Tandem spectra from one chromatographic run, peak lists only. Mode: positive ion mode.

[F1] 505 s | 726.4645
685.437 = 100; 686.441 = 50; 687.444 = 11

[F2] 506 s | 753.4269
88.064 = 7; 685.438 = 100; 686.441 = 49;
687.444 = 11

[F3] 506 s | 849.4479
104.950 = 5; 685.440 = 100; 686.442 = 45;
687.444 = 11

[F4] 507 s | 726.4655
685.439 = 100; 686.442 = 49; 687.445 = 11

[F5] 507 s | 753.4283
88.065 = 11; 685.439 = 100; 686.444 = 45;
687.446 = 11

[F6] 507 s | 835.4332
173.048 = 51; 175.003 = 20; 176.036 = 4;
685.438 = 100; 686.442 = 44; 687.445 = 10

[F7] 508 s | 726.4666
685.439 = 100; 686.443 = 48; 687.446 = 10

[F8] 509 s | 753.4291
88.066 = 9; 607.389 = 4; 685.440 = 100;
686.443 = 51; 687.445 = 15

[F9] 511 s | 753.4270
88.066 = 12; 685.438 = 100; 686.440 = 39;
687.446 = 9

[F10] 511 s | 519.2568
104.949 = 4; 123.006 = 3; 209.049 = 3;
249.087 = 2; 252.118 = 3; 296.141 = 3;
319.177 = 4; 437.192 = 2; 461.355 = 2;
517.283 = 2; 517.378 = 7; 519.257 = 100

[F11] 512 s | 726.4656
685.439 = 100; 686.442 = 48; 687.444 = 11

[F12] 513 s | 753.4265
88.065 = 14; 551.324 = 5; 607.392 = 3;
685.439 = 100; 686.442 = 54; 687.444 = 11

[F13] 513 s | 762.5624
100.068 = 16; 102.084 = 14; 607.393 = 4;
685.439 = 100; 686.444 = 12

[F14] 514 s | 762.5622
100.067 = 18; 102.084 = 15; 663.455 = 4;
685.438 = 100; 686.445 = 15

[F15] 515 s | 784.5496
105.027 = 55; 106.025 = 6; 118.081 = 20;
122.057 = 100; 123.004 = 9; 123.060 = 19;
124.048 = 44; 132.953 = 6; 175.005 = 14;
333.201 = 8; 495.260 = 12; 496.264 = 6;
551.327 = 18; 552.331 = 12; 553.328 = 8;
607.390 = 32; 608.393 = 13; 609.402 = 9;
663.451 = 38; 664.457 = 24; 665.457 = 6;
703.435 = 12; 729.018 = 7; 781.712 = 6;
782.440 = 7

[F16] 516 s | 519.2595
123.002 = 3; 162.023 = 1; 172.947 = 2;
175.002 = 2; 179.038 = 2; 184.863 = 1;
186.968 = 2; 195.070 = 3; 209.062 = 1;
219.078 = 2; 237.084 = 2; 249.084 = 1;
262.128 = 2; 356.160 = 1; 397.177 = 1;
437.179 = 2; 444.377 = 2; 445.320 = 2;
459.251 = 2; 461.251 = 1; 517.368 = 4;
519.259 = 100

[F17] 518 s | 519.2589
105.026 = 2; 123.002 = 5; 132.948 = 3;
175.001 = 2; 176.037 = 2; 179.034 = 2;
181.056 = 3; 193.053 = 2; 195.071 = 2;
209.048 = 2; 221.093 = 2; 235.105 = 3;
237.088 = 2; 267.099 = 2; 381.181 = 2;
405.130 = 2; 517.239 = 2; 517.307 = 3;
517.379 = 2; 517.467 = 3; 519.259 = 100

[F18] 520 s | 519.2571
104.951 = 2; 123.002 = 1; 123.079 = 2;
132.948 = 3; 176.043 = 1; 186.966 = 3;
196.967 = 1; 197.048 = 2; 237.086 = 3;
255.101 = 2; 269.123 = 2; 321.116 = 2;
331.098 = 1; 337.092 = 3; 432.279 = 1;
437.179 = 2; 444.379 = 2; 459.349 = 2;
517.336 = 2; 517.373 = 5; 517.468 = 3;
519.257 = 100

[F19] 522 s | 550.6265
123.001 = 3; 151.037 = 1; 181.053 = 2;
193.055 = 1; 207.074 = 2; 209.921 = 1;
221.088 = 2; 235.104 = 1; 263.143 = 1;
265.084 = 2; 265.121 = 1; 295.095 = 3;
295.128 = 1; 298.328 = 2; 303.099 = 1;
307.134 = 1; 363.140 = 1; 375.234 = 1;
389.261 = 1; 395.258 = 1; 487.306 = 1;
489.355 = 2; 531.884 = 1; 547.457 = 1;
548.319 = 1; 548.483 = 1; 550.626 = 100

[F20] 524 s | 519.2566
104.950 = 2; 123.077 = 5; 132.949 = 3;
175.004 = 3; 177.059 = 2; 191.000 = 2;
217.058 = 2; 237.088 = 3; 267.100 = 2;
307.130 = 2; 310.156 = 1; 429.341 = 2;
435.224 = 1; 444.373 = 2; 516.274 = 2;
516.436 = 2; 517.232 = 2; 517.301 = 2;
517.369 = 4; 517.418 = 2; 517.461 = 2;
519.258 = 100

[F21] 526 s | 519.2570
104.948 = 3; 184.857 = 2; 193.052 = 2;
219.076 = 1; 253.080 = 2; 255.098 = 2;
263.074 = 2; 267.102 = 2; 275.103 = 2;
307.134 = 2; 343.203 = 1; 357.195 = 2;
437.181 = 2; 444.374 = 2; 481.250 = 2;
517.366 = 3; 517.462 = 2; 519.255 = 100

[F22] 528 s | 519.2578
122.055 = 2; 123.003 = 2; 123.076 = 2;
132.948 = 2; 159.003 = 2; 175.081 = 2;
186.966 = 2; 209.085 = 2; 213.076 = 2;
221.089 = 2; 267.098 = 3; 271.097 = 2;
329.137 = 2; 337.098 = 2; 351.170 = 2;
361.225 = 2; 437.204 = 3; 459.313 = 2;
517.373 = 5; 517.466 = 3; 519.257 = 100

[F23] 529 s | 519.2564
96.981 = 2; 104.950 = 2; 123.078 = 3;
132.948 = 2; 191.000 = 2; 193.054 = 2;
195.075 = 2; 197.049 = 1; 223.067 = 3;
235.110 = 3; 273.147 = 1; 279.106 = 1;
287.098 = 1; 335.174 = 2; 351.162 = 2;
353.144 = 2; 378.174 = 1; 437.201 = 2;
444.373 = 1; 446.387 = 2; 463.293 = 1;
516.442 = 2; 517.179 = 1; 517.271 = 2;
517.320 = 3; 517.365 = 4; 517.468 = 3;
519.258 = 100

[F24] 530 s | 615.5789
64.925 = 3; 104.950 = 5; 175.009 = 4;
179.073 = 3; 181.052 = 3; 183.035 = 3;
186.967 = 2; 193.052 = 3; 235.106 = 2;
295.133 = 3; 327.169 = 5; 329.142 = 4;
337.091 = 3; 557.441 = 3; 559.512 = 5;
613.332 = 2; 613.565 = 4; 615.579 = 100

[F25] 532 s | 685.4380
685.438 = 100

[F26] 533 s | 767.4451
102.085 = 11; 104.949 = 5; 163.976 = 9;
625.527 = 4; 685.438 = 100; 686.443 = 37;
687.438 = 12; 764.515 = 3; 765.431 = 7;
765.501 = 5

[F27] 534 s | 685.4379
685.438 = 100

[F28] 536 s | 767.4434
102.085 = 12; 123.004 = 5; 137.017 = 4;
163.974 = 10; 198.948 = 3; 519.255 = 4;
603.534 = 5; 685.438 = 100; 686.443 = 41;
687.444 = 9; 765.434 = 7

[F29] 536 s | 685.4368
685.437 = 100

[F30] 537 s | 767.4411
64.924 = 3; 102.083 = 9; 163.974 = 9;
625.507 = 4; 685.437 = 100; 686.438 = 50;
687.447 = 12; 723.502 = 3; 765.470 = 8

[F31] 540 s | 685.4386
519.257 = 1; 685.438 = 100

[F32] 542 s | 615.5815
104.950 = 2; 132.949 = 1; 137.022 = 1;
176.984 = 1; 181.055 = 1; 184.862 = 1;
186.965 = 1; 195.071 = 1; 197.053 = 1;
209.051 = 1; 221.093 = 1; 237.089 = 1;
255.104 = 1; 267.101 = 1; 299.036 = 1;
323.136 = 1; 325.145 = 1; 357.190 = 1;
391.203 = 1; 555.005 = 1; 559.525 = 2;
613.357 = 2; 613.558 = 1; 615.581 = 100

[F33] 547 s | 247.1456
80.900 = 6; 82.900 = 5; 104.950 = 7;
107.017 = 6; 124.048 = 100; 125.050 = 10;
148.052 = 36; 165.083 = 16; 166.978 = 5;
184.859 = 8

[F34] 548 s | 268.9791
104.949 = 100; 107.925 = 9; 184.858 = 10;
186.924 = 5; 186.966 = 14; 254.228 = 5;
267.103 = 5

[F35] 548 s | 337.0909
90.931 = 6; 104.949 = 100; 107.926 = 7;
172.950 = 12; 175.003 = 23; 184.860 = 18;
186.967 = 16; 251.103 = 5; 335.174 = 5;
337.093 = 35

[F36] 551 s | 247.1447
80.900 = 5; 83.010 = 3; 107.017 = 10;
124.048 = 100; 125.051 = 4; 148.052 = 17;
165.082 = 11; 184.858 = 17; 185.858 = 3

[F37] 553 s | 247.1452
104.951 = 3; 107.016 = 4; 124.048 = 100;
148.052 = 25; 165.081 = 12; 184.860 = 9

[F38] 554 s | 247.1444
107.018 = 13; 124.048 = 100; 125.050 = 6;
148.052 = 23; 165.081 = 6; 189.085 = 6

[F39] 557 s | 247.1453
124.048 = 100; 125.050 = 11; 148.052 = 32;
149.057 = 4; 165.082 = 3

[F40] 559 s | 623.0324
104.951 = 7; 184.859 = 13; 186.968 = 12;
204.915 = 5; 206.915 = 5; 214.945 = 7;
228.960 = 100; 229.964 = 10; 268.979 = 9;
290.908 = 5; 291.923 = 6; 308.865 = 7;
310.971 = 7; 331.942 = 9; 351.948 = 9;
378.963 = 9; 392.981 = 14; 393.956 = 13;
413.966 = 14; 415.960 = 13; 455.984 = 14;
456.993 = 6; 475.985 = 11; 477.987 = 12;
540.003 = 80; 540.997 = 8; 558.020 = 32;
623.030 = 94

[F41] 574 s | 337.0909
70.014 = 29; 84.033 = 27; 98.930 = 25;
104.949 = 14; 110.030 = 100; 111.028 = 10;
116.945 = 17; 120.041 = 12; 129.064 = 27;
130.047 = 14; 134.960 = 13; 147.078 = 13;
184.077 = 10; 217.107 = 14; 244.143 = 34;
244.886 = 14; 246.883 = 21; 248.883 = 11;
250.950 = 11; 252.947 = 12; 266.141 = 10;
270.887 = 12; 274.134 = 9; 274.956 = 25;
288.899 = 18; 290.890 = 9; 292.971 = 54;
337.093 = 37

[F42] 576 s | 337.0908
70.013 = 16; 84.033 = 21; 98.931 = 33;
102.011 = 7; 110.029 = 100; 111.033 = 8;
116.946 = 19; 120.041 = 18; 129.063 = 24;
130.049 = 16; 134.960 = 14; 139.085 = 9;
147.077 = 23; 152.972 = 11; 155.062 = 12;
167.086 = 8; 217.109 = 11; 226.131 = 9;
232.943 = 7; 234.939 = 7; 244.144 = 40;
248.130 = 8; 252.950 = 16; 256.943 = 16;
266.143 = 8; 274.954 = 36; 292.968 = 73;
337.092 = 13

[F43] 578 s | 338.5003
70.013 = 19; 84.032 = 15; 98.930 = 14;
104.009 = 7; 104.949 = 7; 110.029 = 100;
116.946 = 13; 120.041 = 10; 129.064 = 24;
130.048 = 15; 134.960 = 9; 147.078 = 37;
155.061 = 9; 217.110 = 24; 226.105 = 13;
226.131 = 11; 234.937 = 9; 240.105 = 10;
244.144 = 85; 245.148 = 10; 249.110 = 9;
252.950 = 7; 256.947 = 17; 266.141 = 16;
267.146 = 7; 274.959 = 30; 292.969 = 84;
293.973 = 10

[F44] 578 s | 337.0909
70.014 = 23; 84.033 = 22; 92.999 = 7;
98.931 = 34; 110.029 = 100; 116.946 = 20;
120.041 = 15; 129.064 = 20; 130.048 = 21;
134.959 = 10; 139.088 = 10; 147.078 = 22;
152.972 = 12; 155.060 = 6; 203.096 = 6;
217.108 = 10; 226.130 = 8; 232.940 = 6;
244.144 = 34; 248.128 = 7; 250.953 = 11;
252.949 = 12; 256.943 = 14; 266.142 = 9;
274.957 = 38; 292.969 = 80; 313.169 = 8;
337.092 = 12

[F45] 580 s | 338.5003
70.013 = 20; 84.034 = 23; 98.932 = 9;
104.010 = 6; 110.029 = 100; 111.032 = 6;
116.946 = 7; 120.040 = 13; 129.064 = 32;
130.049 = 13; 147.078 = 26; 155.059 = 12;
184.080 = 10; 217.108 = 15; 226.105 = 18;
226.133 = 13; 231.100 = 8; 240.107 = 11;
244.144 = 83; 248.129 = 8; 249.114 = 9;
252.950 = 7; 256.946 = 11; 266.139 = 15;
274.134 = 7; 274.957 = 28; 292.967 = 68;
313.174 = 8

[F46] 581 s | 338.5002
70.013 = 26; 84.033 = 24; 98.930 = 8;
110.029 = 100; 120.041 = 15; 129.064 = 28;
130.049 = 19; 139.086 = 7; 147.078 = 38;
155.060 = 14; 184.079 = 13; 217.108 = 18;
226.106 = 11; 226.130 = 13; 240.106 = 7;
244.144 = 81; 245.108 = 7; 245.148 = 13;
248.128 = 8; 249.111 = 6; 252.950 = 6;
256.944 = 7; 266.142 = 19; 274.137 = 8;
274.956 = 28; 292.969 = 57; 298.138 = 7;
313.173 = 16

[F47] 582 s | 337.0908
70.013 = 19; 84.033 = 21; 98.931 = 20;
110.029 = 100; 111.032 = 7; 116.946 = 10;
120.042 = 15; 129.064 = 19; 130.048 = 19;
134.961 = 8; 147.077 = 20; 152.970 = 6;
155.059 = 5; 217.108 = 11; 226.131 = 7;
231.099 = 5; 240.109 = 6; 244.143 = 36;
245.145 = 5; 249.114 = 5; 250.953 = 4;
252.950 = 8; 256.942 = 8; 266.144 = 10;
274.957 = 19; 292.969 = 40; 313.171 = 6;
337.090 = 8

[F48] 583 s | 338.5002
70.014 = 22; 84.032 = 16; 110.029 = 100;
116.945 = 7; 120.040 = 18; 129.064 = 34;
130.048 = 19; 139.087 = 7; 147.077 = 31;
155.059 = 11; 175.074 = 8; 184.080 = 9;
217.108 = 26; 226.105 = 13; 226.132 = 11;
231.100 = 7; 240.107 = 9; 244.144 = 90;
245.145 = 12; 248.128 = 7; 252.951 = 8;
256.945 = 10; 266.141 = 21; 274.136 = 12;
274.956 = 19; 292.969 = 42; 293.971 = 7;
313.172 = 14

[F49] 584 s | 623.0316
291.923 = 4; 331.938 = 8; 351.947 = 8;
393.961 = 14; 413.966 = 13; 415.964 = 12;
455.981 = 14; 457.977 = 4; 475.988 = 16;
477.982 = 33; 540.003 = 80; 541.008 = 9;
558.014 = 30; 623.031 = 100

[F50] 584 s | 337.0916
70.013 = 16; 83.011 = 4; 83.996 = 4;
84.033 = 20; 98.931 = 17; 110.029 = 100;
111.032 = 6; 116.945 = 10; 120.039 = 12;
129.064 = 18; 130.049 = 15; 139.086 = 5;
147.078 = 20; 155.059 = 5; 217.108 = 9;
226.103 = 5; 226.130 = 5; 231.100 = 6;
244.144 = 35; 245.148 = 5; 248.128 = 5;
252.948 = 8; 256.945 = 6; 266.142 = 9;
274.957 = 12; 292.969 = 31; 296.141 = 4;
337.094 = 5

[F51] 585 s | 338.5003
70.013 = 25; 84.033 = 23; 98.931 = 8;
104.010 = 6; 110.029 = 100; 111.031 = 5;
116.945 = 6; 120.041 = 15; 129.064 = 29;
130.048 = 20; 147.078 = 32; 155.059 = 10;
168.081 = 6; 184.079 = 8; 217.108 = 22;
226.104 = 11; 226.132 = 9; 240.106 = 7;
244.144 = 80; 245.109 = 7; 245.145 = 7;
248.128 = 10; 249.112 = 6; 252.949 = 5;
266.142 = 16; 274.957 = 12; 292.969 = 34;
313.172 = 12

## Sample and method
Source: Photobacterium galatheae
Instrument: impact HD
Strain: DSM 100496
Extract: methanol
Medium: DSMZ medium 535
Setting: growth temperature 28 C
Title: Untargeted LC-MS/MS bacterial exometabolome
